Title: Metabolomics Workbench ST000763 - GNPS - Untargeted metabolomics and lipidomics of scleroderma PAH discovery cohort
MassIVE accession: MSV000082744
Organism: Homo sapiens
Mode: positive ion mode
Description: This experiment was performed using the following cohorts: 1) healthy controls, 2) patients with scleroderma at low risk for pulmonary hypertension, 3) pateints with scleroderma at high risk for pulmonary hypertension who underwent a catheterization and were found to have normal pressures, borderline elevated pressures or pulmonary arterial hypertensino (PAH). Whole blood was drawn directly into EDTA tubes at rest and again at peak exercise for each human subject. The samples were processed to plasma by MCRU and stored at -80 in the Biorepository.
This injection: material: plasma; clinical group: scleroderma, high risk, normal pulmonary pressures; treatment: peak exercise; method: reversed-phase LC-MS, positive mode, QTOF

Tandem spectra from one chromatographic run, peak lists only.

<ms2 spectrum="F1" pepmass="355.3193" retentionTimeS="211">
<mzs>55.057 81.068 84.079 85.066 88.111 95.085 100.114 102.124 102.133 166.084 199.066 265.062 296.313 310.312 338.303</mzs>
<intensities>263 239 122 408 872 345 266 358 89 855 999 288 152 624 651</intensities>
</ms2>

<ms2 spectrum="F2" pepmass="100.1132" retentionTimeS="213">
<mzs>55.057 58.069 83.087 100.114</mzs>
<intensities>979 90 844 999</intensities>
</ms2>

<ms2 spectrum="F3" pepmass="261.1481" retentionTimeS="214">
<mzs>98.975 99.980 140.002 141.003 157.014 159.000 159.034 159.970 159.998 160.035 160.068 177.065 178.095 200.063 201.025 201.053 201.064 201.078 219.106 220.056 220.083 220.097</mzs>
<intensities>999 152 273 169 59 88 193 36 164 180 72 50 42 156 81 94 45 40 84 131 42 84</intensities>
</ms2>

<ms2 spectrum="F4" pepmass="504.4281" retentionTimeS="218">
<mzs>59.063 88.114 119.090 133.066 149.023 164.082 165.089 167.031 187.148 327.291 337.217 353.205 391.284 407.330 417.256 428.367 446.374 469.346 486.316 487.285 487.317 504.426</mzs>
<intensities>49 134 40 91 114 56 64 47 55 53 167 60 195 38 43 999 642 166 59 143 39 684</intensities>
</ms2>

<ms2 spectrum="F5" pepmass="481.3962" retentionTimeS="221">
<mzs>88.114 89.117 90.119 112.999 169.025 327.289 377.230 413.264 421.269 440.230 440.339 463.316 464.413 481.395</mzs>
<intensities>403 218 36 51 285 999 72 118 481 39 21 282 66 636</intensities>
</ms2>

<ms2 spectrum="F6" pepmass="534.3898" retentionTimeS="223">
<mzs>88.113 143.118 143.161 144.115 249.021 393.220 397.049 409.073 411.090 433.146 439.128 439.148 447.386 474.272 474.326 517.231 517.261 517.328 534.391</mzs>
<intensities>451 71 16 114 32 13 80 13 197 28 147 56 14 58 29 46 30 30 999</intensities>
</ms2>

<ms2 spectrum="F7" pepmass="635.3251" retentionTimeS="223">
<mzs>163.114 213.163 219.174 223.051 241.192 271.198 271.210 279.117 297.126 335.188 361.103 411.072 467.136 467.161 523.196 575.322 575.416 579.264 618.440 635.322</mzs>
<intensities>21 7 36 16 13 6 11 27 14 18 22 20 41 20 130 7 7 201 18 999</intensities>
</ms2>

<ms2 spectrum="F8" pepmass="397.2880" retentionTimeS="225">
<mzs>59.064 84.081 88.113 102.127 155.032 173.041 184.098 285.167 296.197 310.175 310.207 310.313 324.327 337.091 337.190 337.222 365.335 379.308 379.395 380.193 380.316 397.293</mzs>
<intensities>12 12 306 15 76 140 9 122 8 16 14 63 12 19 15 15 10 13 18 12 22 999</intensities>
</ms2>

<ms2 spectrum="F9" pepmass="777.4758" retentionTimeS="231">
<mzs>163.111 179.106 217.159 219.174 260.164 306.107 346.177 468.213 470.226 524.275 536.201 564.341 592.263 630.318 648.327 686.376 704.389 742.442 760.459 777.479</mzs>
<intensities>58 110 58 600 16 26 32 68 23 264 17 17 88 68 486 76 216 101 22 999</intensities>
</ms2>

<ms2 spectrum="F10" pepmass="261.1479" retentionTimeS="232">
<mzs>98.975 99.976 140.000 140.997 141.009 158.997 159.035 160.005 160.033 201.060 201.118</mzs>
<intensities>999 442 486 146 37 427 621 450 175 174 174</intensities>
</ms2>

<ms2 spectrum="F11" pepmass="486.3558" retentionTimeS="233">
<mzs>88.114 102.125 293.209 427.278 468.354 486.352</mzs>
<intensities>264 13 32 71 27 999</intensities>
</ms2>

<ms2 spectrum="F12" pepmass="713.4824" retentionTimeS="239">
<mzs>163.110 219.174 416.143 472.209 528.272 584.333 640.399 651.815 713.484</mzs>
<intensities>102 296 57 161 475 55 10 13 999</intensities>
</ms2>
